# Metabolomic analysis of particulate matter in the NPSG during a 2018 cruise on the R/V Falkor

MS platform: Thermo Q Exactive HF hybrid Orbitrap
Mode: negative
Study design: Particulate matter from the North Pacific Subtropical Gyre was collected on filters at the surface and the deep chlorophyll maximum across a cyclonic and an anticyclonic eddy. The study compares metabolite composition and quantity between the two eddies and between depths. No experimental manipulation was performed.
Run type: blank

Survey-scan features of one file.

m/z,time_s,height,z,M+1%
107.035,788,2.3e6,-,-
109.040,788,1.5e6,-,-
132.056,788,1.3e6,-,-
145.051,788,1.0e6,-,-
91.029,788,9.6e5,-,-
83.024,794,1.4e6,-,-
60.983,800,8.3e5,-,-
60.983,808,1.2e6,-,-
83.024,808,1.4e6,-,-
60.983,814,1.0e6,-,-
106.040,816,5.1e6,-,-
132.056,816,1.3e6,-,-
107.035,817,2.0e6,-,-
75.993,818,1.2e6,-,-
60.983,818,1.0e6,-,-
109.040,821,1.6e6,-,-
145.051,821,9.0e5,-,-
106.040,822,5.3e6,1,6
107.035,822,2.0e6,-,-
83.024,822,1.1e6,-,-
137.940,829,1.6e6,-,-
138.937,829,1.3e6,-,-
60.983,829,1.2e6,-,-
336.834,829,8.4e5,-,-
62.996,829,5.9e6,-,-
103.998,829,9.4e5,-,-
61.001,831,9.8e5,-,-
96.714,831,9.8e5,-,-
61.001,832,1.1e6,-,-
62.996,833,6.5e6,-,-
106.040,835,2.8e6,-,-
96.941,837,1.8e6,-,-
79.956,837,6.4e6,-,-
195.926,837,3.2e6,-,-
532.769,837,2.0e6,1,31
96.959,838,1.4e9,1,0
194.927,838,2.1e8,-,-
314.865,838,4.2e7,1,14
330.842,838,5.8e6,-,-
196.931,838,3.6e6,-,-
318.857,838,1.2e6,-,-
196.923,839,1.9e7,-,-
97.958,839,1.0e7,-,-
412.832,839,2.3e6,1,22
292.895,839,1.3e6,-,-
96.714,839,1.1e6,-,-
332.838,840,1.0e6,-,-
106.040,841,5.4e6,-,-
109.040,841,1.8e6,-,-
107.035,841,1.7e6,-,-
176.997,841,1.5e6,-,-
83.024,841,1.2e6,-,-
61.996,842,8.7e5,-,-
216.909,843,3.7e6,-,-
176.916,843,2.5e6,-,-
97.205,844,1.4e6,-,-
216.897,848,9.5e6,1,15
232.874,849,1.6e6,-,-
60.992,855,5.8e8,1,2
138.937,856,1.5e6,-,-
106.040,862,4.2e6,-,-
107.035,862,1.6e6,-,-
83.024,862,1.3e6,-,-
91.029,862,8.3e5,-,-
136.939,864,1.2e7,-,-
152.917,864,2.0e6,-,-
62.996,867,6.0e6,-,-
107.035,867,2.4e6,-,-
60.983,867,1.1e6,-,-
118.941,868,1.3e6,-,-
83.024,871,1.7e6,-,-
60.983,873,8.4e5,-,-
132.983,882,1.4e6,-,-
60.983,883,8.9e5,-,-
76.990,891,1.2e6,-,-
132.056,891,1.2e6,-,-
106.040,893,7.3e6,-,-
107.035,893,2.4e6,-,-
109.040,893,2.3e6,-,-
83.024,893,2.1e6,-,-
145.051,893,1.3e6,-,-
91.029,893,1.3e6,-,-
68.013,893,9.9e5,-,-
65.013,893,8.7e5,-,-
148.051,893,8.4e5,-,-
66.009,893,8.2e5,-,-
60.983,900,9.3e5,-,-
132.056,915,1.1e6,1,7
145.051,918,9.5e5,1,8
156.012,923,1.8e6,-,-
212.075,925,1.8e7,-,-
214.070,925,8.7e5,-,-
132.983,925,2.2e6,-,-
96.959,931,2.4e7,-,-
98.955,931,1.0e6,-,-
213.078,934,2.0e6,-,-
60.983,934,9.2e5,-,-
94.979,935,1.1e6,-,-
107.035,936,2.3e6,-,-
60.983,941,8.2e5,-,-
